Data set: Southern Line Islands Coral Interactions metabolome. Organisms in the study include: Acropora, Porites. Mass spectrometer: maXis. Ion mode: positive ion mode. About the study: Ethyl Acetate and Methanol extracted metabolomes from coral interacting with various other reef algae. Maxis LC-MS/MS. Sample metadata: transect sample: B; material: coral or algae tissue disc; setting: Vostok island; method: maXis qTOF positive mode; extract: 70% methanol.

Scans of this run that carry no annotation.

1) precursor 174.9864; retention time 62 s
- 86.9499 / 35
- 90.9102 / 25
- 117.9421 / 29
- 120.9287 / 36
- 120.9585 / 36
- 122.9486 / 22
- 133.9180 / 18
- 133.9940 / 49
- 138.9582 / 85
- 140.9646 / 27
- 140.9835 / 46
- 141.0804 / 8
- 148.9488 / 25
- 148.9756 / 35
- 156.9797 / 91
- 157.9675 / 34
- 158.9496 / 29
- 158.9754 / 34
- 174.9841 / 100

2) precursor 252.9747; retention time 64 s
- 95.0673 / 21
- 98.9765 / 9
- 107.0930 / 24
- 115.0825 / 23
- 138.9724 / 21
- 140.9268 / 27
- 148.9318 / 21
- 152.9619 / 25
- 158.9120 / 28
- 164.9834 / 22
- 166.9398 / 21
- 167.9985 / 20
- 180.9206 / 27
- 180.9394 / 56
- 183.9181 / 21
- 193.9194 / 12
- 196.9272 / 18
- 196.9468 / 23
- 198.9444 / 64
- 199.9393 / 48
- 200.9361 / 43
- 203.9295 / 26
- 216.9496 / 100
- 217.9512 / 32
- 218.9573 / 17
- 220.0293 / 3
- 234.9685 / 22
- 235.9756 / 17
- 236.9593 / 26
- 237.9611 / 27
- 252.9780 / 22

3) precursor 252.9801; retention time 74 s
- 74.8764 / 29
- 96.9376 / 35
- 123.0899 / 27
- 132.9182 / 28
- 134.9496 / 27
- 147.0407 / 38
- 152.0671 / 21
- 154.9946 / 25
- 156.1042 / 39
- 165.9871 / 33
- 168.1353 / 39
- 176.9482 / 29
- 193.9282 / 19
- 198.9418 / 47
- 199.9301 / 26
- 200.9389 / 25
- 212.8740 / 19
- 216.9592 / 60
- 218.9443 / 33
- 234.9669 / 100
- 235.9683 / 38
- 236.9734 / 29
- 250.9846 / 43
- 252.9781 / 27

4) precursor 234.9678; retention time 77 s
- 119.0989 / 24
- 134.9450 / 37
- 136.9280 / 21
- 138.9888 / 34
- 139.0147 / 27
- 140.1081 / 22
- 150.9743 / 44
- 151.0600 / 24
- 152.9650 / 34
- 154.9438 / 28
- 158.9136 / 39
- 158.9421 / 35
- 163.1172 / 24
- 164.9297 / 36
- 165.8772 / 27
- 165.9794 / 21
- 173.0617 / 29
- 175.1207 / 38
- 176.9085 / 39
- 179.9901 / 10
- 188.0386 / 39
- 190.1214 / 6
- 191.0694 / 34
- 194.9713 / 30
- 195.1548 / 31
- 196.9719 / 27
- 198.9462 / 100
- 200.9502 / 28
- 213.0221 / 18
- 213.9557 / 32
- 214.9609 / 30
- 216.9586 / 39
- 218.9573 / 30
- 221.9629 / 39
- 224.9980 / 39
- 234.9658 / 55

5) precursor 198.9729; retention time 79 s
- 103.0695 / 31
- 106.9996 / 62
- 113.9494 / 38
- 116.9413 / 22
- 116.9843 / 24
- 120.9606 / 24
- 121.9619 / 27
- 124.9964 / 25
- 128.9618 / 42
- 134.9511 / 35
- 134.9936 / 29
- 135.9689 / 44
- 137.9816 / 35
- 138.9669 / 54
- 140.9693 / 33
- 141.9447 / 36
- 144.0607 / 63
- 150.9743 / 33
- 151.1554 / 25
- 156.9210 / 19
- 156.9707 / 100
- 157.9750 / 31
- 158.0350 / 25
- 158.9772 / 28
- 161.9702 / 25
- 166.9836 / 29
- 168.9790 / 31
- 170.1726 / 33
- 174.9843 / 90
- 175.9725 / 30
- 177.0027 / 32
- 180.9688 / 31
- 181.9663 / 22
- 182.0012 / 35
- 182.9934 / 21
- 194.9213 / 20

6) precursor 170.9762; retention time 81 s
- 116.9400 / 43
- 134.9533 / 45
- 136.1732 / 15
- 139.0193 / 27
- 152.9643 / 100

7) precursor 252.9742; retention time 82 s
- 117.0015 / 31
- 149.0241 / 40
- 152.9619 / 21
- 156.9484 / 37
- 165.9098 / 34
- 180.9287 / 36
- 183.9262 / 34
- 183.9694 / 32
- 187.1117 / 49
- 194.9657 / 28
- 198.9323 / 36
- 198.9659 / 27
- 199.9414 / 38
- 200.9389 / 22
- 216.9514 / 71
- 217.9541 / 44
- 218.9485 / 21
- 231.0271 / 43
- 232.8732 / 53
- 234.9674 / 100
- 235.8594 / 44
- 235.9511 / 21
- 236.9625 / 33
- 239.9734 / 16
- 252.9753 / 28

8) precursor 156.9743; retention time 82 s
- 85.9579 / 40
- 88.9584 / 32
- 97.9610 / 41
- 98.1022 / 30
- 106.9674 / 37
- 107.0023 / 37
- 108.0053 / 22
- 115.9755 / 78
- 116.0518 / 34
- 116.9391 / 34
- 116.9834 / 48
- 122.0014 / 31
- 124.9841 / 52
- 133.9917 / 100
- 134.9542 / 50
- 138.9419 / 31
- 140.1199 / 31
- 142.9995 / 30
- 143.9938 / 33
- 155.1284 / 37

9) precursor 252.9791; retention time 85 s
- 91.0431 / 28
- 134.9496 / 36
- 140.9221 / 32
- 168.9311 / 24
- 168.9855 / 33
- 180.9313 / 26
- 180.9581 / 21
- 183.9200 / 17
- 186.9426 / 31
- 192.9505 / 36
- 197.9173 / 37
- 198.9395 / 88
- 200.9361 / 17
- 203.9409 / 40
- 206.0469 / 13
- 212.9785 / 33
- 216.9510 / 100
- 217.0295 / 38
- 217.1028 / 10
- 217.9571 / 26
- 218.9397 / 47
- 219.1046 / 39
- 234.9678 / 66
- 235.9603 / 29
- 235.9817 / 46
- 236.9595 / 45
- 237.2830 / 5
- 244.9820 / 34
- 252.9786 / 73

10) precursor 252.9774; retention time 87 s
- 110.0483 / 29
- 114.0599 / 22
- 118.9364 / 21
- 131.9261 / 3
- 134.9483 / 29
- 144.0034 / 13
- 149.1384 / 23
- 156.9961 / 29
- 157.1081 / 20
- 157.9249 / 40
- 164.1382 / 34
- 175.9805 / 25
- 177.9265 / 24
- 198.9453 / 47
- 199.9470 / 31
- 200.9448 / 21
- 202.9415 / 10
- 206.1641 / 21
- 208.9312 / 28
- 216.9499 / 71
- 217.9630 / 18
- 218.9435 / 25
- 234.9699 / 100
- 235.0744 / 18
- 235.8533 / 21
- 235.9695 / 26
- 236.9668 / 22

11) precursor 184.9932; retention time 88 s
- 66.9546 / 41
- 88.9565 / 47
- 97.9633 / 58
- 98.9684 / 44
- 100.9699 / 44
- 110.0713 / 58
- 113.9557 / 42
- 115.9725 / 48
- 116.9782 / 100
- 117.9659 / 43
- 118.9711 / 28
- 120.9501 / 51
- 124.9808 / 61
- 126.9764 / 70
- 128.9708 / 33
- 130.9472 / 41
- 134.9501 / 38
- 138.9583 / 18
- 138.9748 / 37
- 142.9877 / 32
- 145.9638 / 64
- 148.9756 / 39
- 158.9697 / 41
- 162.9647 / 41
- 174.9785 / 44
- 174.9969 / 33

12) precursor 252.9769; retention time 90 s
- 104.9676 / 36
- 118.9777 / 31
- 120.9703 / 42
- 133.9296 / 20
- 135.9318 / 35
- 154.9178 / 11
- 158.9371 / 36
- 163.1172 / 46
- 165.9102 / 36
- 167.9289 / 29
- 174.9890 / 18
- 178.8517 / 35
- 179.9287 / 33
- 180.9313 / 38
- 185.9343 / 35
- 186.9321 / 33
- 193.0113 / 44
- 196.9189 / 11
- 196.9412 / 37
- 198.9436 / 100
- 199.9386 / 27
- 200.9397 / 64
- 205.9241 / 24
- 214.9292 / 27
- 216.9539 / 90
- 218.2451 / 14
- 221.9452 / 37
- 230.9333 / 43
- 234.9636 / 80
- 236.8938 / 34
- 236.9581 / 25
- 238.8893 / 11

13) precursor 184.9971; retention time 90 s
- 75.0453 / 5
- 84.9514 / 42
- 89.9562 / 52
- 97.9771 / 45
- 98.9677 / 96
- 100.9446 / 30
- 100.9586 / 30
- 106.9692 / 47
- 109.0712 / 12
- 116.9585 / 44
- 116.9845 / 49
- 118.9711 / 32
- 120.9572 / 39
- 123.9482 / 35
- 124.9630 / 45
- 126.9745 / 100
- 128.9739 / 37
- 129.0748 / 30
- 133.9823 / 52
- 134.0908 / 23
- 138.9697 / 32
- 141.8783 / 5
- 148.9658 / 16
- 158.9772 / 38
- 174.9917 / 45

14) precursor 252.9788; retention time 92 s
- 103.0493 / 35
- 134.9450 / 31
- 137.1062 / 32
- 138.9677 / 34
- 148.0223 / 39
- 165.9153 / 44
- 174.1449 / 30
- 177.1203 / 13
- 180.9253 / 45
- 180.9581 / 43
- 183.9239 / 41
- 194.9630 / 33
- 198.8649 / 30
- 198.9438 / 31
- 200.9474 / 36
- 208.9370 / 36
- 214.9350 / 23
- 216.9537 / 38
- 217.9365 / 31
- 218.9514 / 92
- 220.9470 / 29
- 234.9709 / 100
- 235.9603 / 54
- 246.0050 / 40
- 252.9749 / 36

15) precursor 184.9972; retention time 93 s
- 96.9611 / 39
- 97.9671 / 33
- 98.9652 / 31
- 98.9844 / 28
- 99.9790 / 28
- 100.9646 / 56
- 101.9631 / 33
- 104.9553 / 37
- 106.9725 / 40
- 114.9655 / 41
- 115.9728 / 33
- 116.9801 / 100
- 118.9756 / 28
- 119.9676 / 37
- 120.9900 / 40
- 122.9575 / 43
- 122.9751 / 29
- 124.9840 / 40
- 125.9864 / 43
- 126.0758 / 29
- 126.9721 / 57
- 128.9458 / 43
- 128.9698 / 31
- 129.0793 / 31
- 130.9586 / 35
- 131.9856 / 36
- 137.9816 / 41
- 138.9771 / 28
- 143.9724 / 29
- 148.9513 / 29
- 148.9731 / 33
- 150.9621 / 30
- 156.9860 / 40
- 163.9725 / 28
- 168.7941 / 33
- 174.9957 / 37

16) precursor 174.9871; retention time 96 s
- 78.0685 / 18
- 90.9842 / 18
- 94.9625 / 23
- 106.9971 / 27
- 116.9865 / 22
- 120.9419 / 21
- 120.9616 / 19
- 122.9588 / 20
- 131.0862 / 21
- 133.0855 / 21
- 133.9917 / 34
- 138.9660 / 23
- 138.9912 / 37
- 139.1555 / 20
- 139.9573 / 19
- 140.9741 / 27
- 141.0663 / 21
- 141.1703 / 14
- 146.9297 / 15
- 150.0269 / 27
- 156.9728 / 100
- 157.9725 / 15
- 159.1304 / 8
- 159.9676 / 26
- 165.1700 / 7
- 174.9885 / 23

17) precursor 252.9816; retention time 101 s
- 116.9886 / 32
- 134.1485 / 23
- 138.9701 / 25
- 142.1558 / 6
- 160.0633 / 21
- 166.9681 / 33
- 166.9990 / 36
- 167.9289 / 11
- 168.9415 / 28
- 172.9884 / 19
- 173.9440 / 28
- 181.9636 / 19
- 186.9402 / 17
- 194.9268 / 19
- 194.9630 / 36
- 198.9389 / 100
- 198.9772 / 34
- 199.9301 / 24
- 200.9428 / 36
- 209.9308 / 22
- 212.1167 / 11
- 216.9534 / 21
- 217.9453 / 25
- 218.9102 / 26
- 234.9685 / 66
- 235.7372 / 10
- 235.9634 / 22
- 236.9121 / 9
- 236.9642 / 28
- 237.8137 / 15

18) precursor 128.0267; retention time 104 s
- 74.5409 / 18
- 116.9418 / 100

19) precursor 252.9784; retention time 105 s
- 105.0206 / 18
- 143.0210 / 43
- 149.1019 / 32
- 154.0667 / 40
- 158.9421 / 51
- 164.9353 / 47
- 166.9450 / 25
- 174.9943 / 26
- 177.9159 / 27
- 182.9449 / 35
- 194.9241 / 37
- 194.9630 / 20
- 198.9428 / 100
- 198.9716 / 42
- 199.9245 / 31
- 199.9442 / 39
- 200.9415 / 39
- 201.1788 / 37
- 204.0887 / 36
- 212.9582 / 30
- 216.9541 / 23
- 218.2305 / 13
- 218.9544 / 32
- 221.9214 / 42
- 223.0158 / 12
- 234.8979 / 31
- 234.9631 / 74
- 235.2637 / 17
- 235.9621 / 39
- 236.9612 / 33
- 239.9580 / 50
- 240.1338 / 28

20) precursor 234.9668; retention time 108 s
- 113.9706 / 24
- 136.9245 / 29
- 146.9973 / 19
- 150.9670 / 23
- 154.9475 / 37
- 155.9252 / 44
- 156.8612 / 21
- 164.9834 / 45
- 166.1487 / 36
- 167.9469 / 34
- 171.9507 / 44
- 174.9969 / 16
- 175.0786 / 38
- 177.1071 / 22
- 180.9554 / 34
- 182.9611 / 47
- 183.0096 / 33
- 184.9844 / 45
- 186.9429 / 28
- 187.1226 / 47
- 188.0358 / 39
- 196.0205 / 30
- 198.9251 / 65
- 199.9414 / 46
- 200.9249 / 25
- 200.9672 / 48
- 204.9598 / 54
- 205.0567 / 39
- 213.9790 / 30
- 216.9542 / 60
- 224.0108 / 11
- 234.9638 / 100

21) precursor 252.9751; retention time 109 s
- 120.9638 / 14
- 123.0524 / 26
- 134.9543 / 18
- 156.9360 / 20
- 156.9809 / 14
- 164.8965 / 30
- 165.2161 / 7
- 168.9389 / 27
- 171.0540 / 14
- 175.9752 / 28
- 183.9181 / 15
- 185.9346 / 22
- 186.9457 / 23
- 196.8881 / 16
- 196.9524 / 8
- 198.9460 / 100
- 199.9414 / 19
- 200.1300 / 10
- 201.0942 / 10
- 216.9509 / 44
- 217.9336 / 12
- 218.8984 / 13
- 218.9572 / 40
- 234.9714 / 76
- 235.9481 / 23
- 235.9786 / 27
- 236.0092 / 20
- 252.9782 / 26

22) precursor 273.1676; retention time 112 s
- 129.8652 / 34
- 144.0894 / 70
- 145.0922 / 28
- 148.9756 / 37
- 159.9324 / 29
- 173.9400 / 54
- 198.9440 / 48
- 203.0351 / 48
- 203.9267 / 34
- 210.9529 / 39
- 216.9005 / 61
- 216.9532 / 41
- 220.9647 / 34
- 221.9422 / 56
- 226.9369 / 35
- 234.9707 / 100
- 236.9428 / 32
- 244.9540 / 38
- 248.9546 / 27
- 251.8460 / 38

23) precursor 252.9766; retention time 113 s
- 90.9652 / 17
- 98.1012 / 30
- 109.1065 / 26
- 116.9391 / 18
- 119.9523 / 21
- 136.9338 / 37
- 140.9268 / 28
- 156.9908 / 33
- 159.0576 / 35
- 167.9340 / 21
- 176.9561 / 21
- 187.0518 / 14
- 196.9468 / 29
- 198.9406 / 31
- 199.9483 / 32
- 203.1911 / 31
- 208.9370 / 24
- 216.9495 / 55
- 216.9715 / 49
- 218.9514 / 46
- 234.9675 / 100
- 235.9653 / 17
- 237.2677 / 9

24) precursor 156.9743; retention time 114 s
- 97.9711 / 30
- 103.9707 / 41
- 105.0063 / 31
- 106.9668 / 50
- 110.0901 / 40
- 112.8778 / 4
- 116.9796 / 15
- 124.9799 / 49
- 130.0967 / 36
- 133.9917 / 100
- 134.0609 / 38
- 134.9444 / 37
- 138.9583 / 32
- 142.9972 / 34
- 144.9939 / 34
- 151.0575 / 51
- 155.0813 / 44

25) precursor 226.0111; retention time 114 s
- 101.9651 / 19
- 104.9676 / 18
- 114.9694 / 30
- 115.9704 / 24
- 116.9757 / 27
- 117.9832 / 22
- 126.9781 / 29
- 128.9826 / 26
- 130.9608 / 25
- 132.9569 / 22
- 134.9473 / 32
- 138.9732 / 100
- 139.9762 / 26
- 140.9717 / 24
- 153.0850 / 27
- 158.9647 / 28
- 162.9850 / 7
- 166.9702 / 34
- 168.9389 / 24
- 171.0488 / 26
- 174.9968 / 53
- 184.9832 / 20
- 215.9225 / 26
- 221.0831 / 22
- 224.1509 / 15

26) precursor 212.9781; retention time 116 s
- 47.9641 / 61
- 97.0023 / 39
- 104.9655 / 52
- 115.9768 / 58
- 115.9918 / 56
- 116.9413 / 29
- 120.9628 / 39
- 132.9638 / 48
- 136.0432 / 47
- 136.9501 / 48
- 138.9654 / 45
- 141.0781 / 42
- 143.0114 / 10
- 143.0900 / 36
- 151.9640 / 35
- 152.9643 / 32
- 156.9833 / 34
- 157.1155 / 36
- 168.9881 / 100
- 170.9837 / 48
- 211.0107 / 30

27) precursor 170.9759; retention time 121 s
- 64.9566 / 20
- 91.0602 / 5
- 96.9395 / 8
- 100.9366 / 29
- 100.9586 / 29
- 108.1481 / 12
- 116.9370 / 22
- 118.9364 / 20
- 119.9545 / 24
- 134.9493 / 100
- 141.0828 / 22
- 152.9667 / 29
- 153.9605 / 10

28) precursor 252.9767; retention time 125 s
- 105.0104 / 19
- 120.9594 / 30
- 134.9519 / 23
- 134.9681 / 9
- 135.9202 / 34
- 136.9338 / 22
- 137.0760 / 29
- 137.9933 / 28
- 138.9818 / 36
- 151.9444 / 27
- 156.9809 / 23
- 158.9396 / 17
- 168.9363 / 21
- 172.0472 / 21
- 173.9978 / 10
- 178.9289 / 27
- 180.9287 / 30
- 182.9342 / 30
- 183.9316 / 23
- 189.1538 / 18
- 193.9166 / 31
- 194.9657 / 17
- 198.9441 / 65
- 199.9344 / 21
- 203.9551 / 33
- 206.9164 / 10
- 216.9535 / 70
- 217.9453 / 23
- 217.9659 / 36
- 234.9692 / 100
- 252.9781 / 21

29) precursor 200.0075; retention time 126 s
- 51.0178 / 41
- 85.9708 / 35
- 96.9435 / 41
- 111.0193 / 34
- 120.9579 / 52
- 121.9605 / 33
- 122.9619 / 8
- 128.0862 / 36
- 138.9604 / 100
- 139.9634 / 53
- 154.9896 / 33
- 156.9760 / 44
- 156.9971 / 37
- 157.9775 / 38
- 158.9672 / 66
- 160.1036 / 8
- 168.9725 / 37
- 169.1019 / 34
- 170.9707 / 35
- 174.9898 / 48
- 192.9975 / 28

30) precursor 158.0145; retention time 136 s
- 59.0480 / 24
- 88.9565 / 51
- 97.9652 / 59
- 98.1012 / 40
- 98.9627 / 50
- 106.9705 / 43
- 116.9370 / 38
- 120.9421 / 43
- 126.9781 / 61
- 133.9895 / 100
- 134.9543 / 42
- 138.9584 / 49
- 148.9610 / 47
